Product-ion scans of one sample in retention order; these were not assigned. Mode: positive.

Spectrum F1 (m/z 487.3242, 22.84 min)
-----
pico 485.383 intens. 9
pico 487.324 intens. 999
-----

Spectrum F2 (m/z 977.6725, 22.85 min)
-----
pico 639.354 intens. 17
pico 640.357 intens. 7
pico 711.375 intens. 6
pico 975.645 intens. 5
pico 977.676 intens. 999
-----

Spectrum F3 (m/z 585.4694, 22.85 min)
-----
pico 583.400 intens. 13
pico 583.454 intens. 83
pico 585.470 intens. 999
-----

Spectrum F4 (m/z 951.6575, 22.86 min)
-----
pico 639.355 intens. 20
pico 640.359 intens. 8
pico 951.658 intens. 999
-----

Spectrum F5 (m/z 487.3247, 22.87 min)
-----
pico 453.370 intens. 12
pico 485.381 intens. 9
pico 487.324 intens. 999
-----

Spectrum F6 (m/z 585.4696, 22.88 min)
-----
pico 582.900 intens. 20
pico 583.453 intens. 28
pico 585.469 intens. 999
-----

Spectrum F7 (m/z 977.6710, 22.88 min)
-----
pico 639.356 intens. 24
pico 975.608 intens. 11
pico 975.675 intens. 15
pico 977.676 intens. 999
-----

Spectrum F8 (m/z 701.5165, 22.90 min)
-----
pico 124.087 intens. 76
pico 698.957 intens. 235
pico 699.462 intens. 412
pico 699.499 intens. 141
pico 699.964 intens. 224
pico 701.515 intens. 999
-----

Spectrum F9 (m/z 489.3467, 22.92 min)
-----
pico 451.356 intens. 46
pico 453.369 intens. 999
pico 454.374 intens. 243
pico 487.324 intens. 163
pico 487.362 intens. 82
pico 487.825 intens. 140
pico 489.346 intens. 379
-----

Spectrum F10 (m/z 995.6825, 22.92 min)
-----
pico 683.381 intens. 25
pico 993.644 intens. 12
pico 993.680 intens. 17
pico 993.737 intens. 25
pico 995.683 intens. 999
-----

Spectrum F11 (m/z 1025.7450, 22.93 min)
-----
pico 727.493 intens. 15
pico 743.491 intens. 14
pico 1022.704 intens. 25
pico 1023.730 intens. 233
pico 1025.745 intens. 999
-----

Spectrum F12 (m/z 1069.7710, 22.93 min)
-----
pico 771.519 intens. 33
pico 772.521 intens. 16
pico 787.518 intens. 27
pico 788.518 intens. 10
pico 843.537 intens. 13
pico 1067.756 intens. 222
pico 1069.771 intens. 999
-----

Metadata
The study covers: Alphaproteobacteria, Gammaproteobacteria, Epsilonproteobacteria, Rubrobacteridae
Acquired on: maXis
Extract: acetone extract of biomass
Method: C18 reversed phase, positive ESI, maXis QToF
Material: bacterial cells
Study: A metabolomics toolbox to assess and compare the metabolic potential of unexplored recalcitrant bacteria
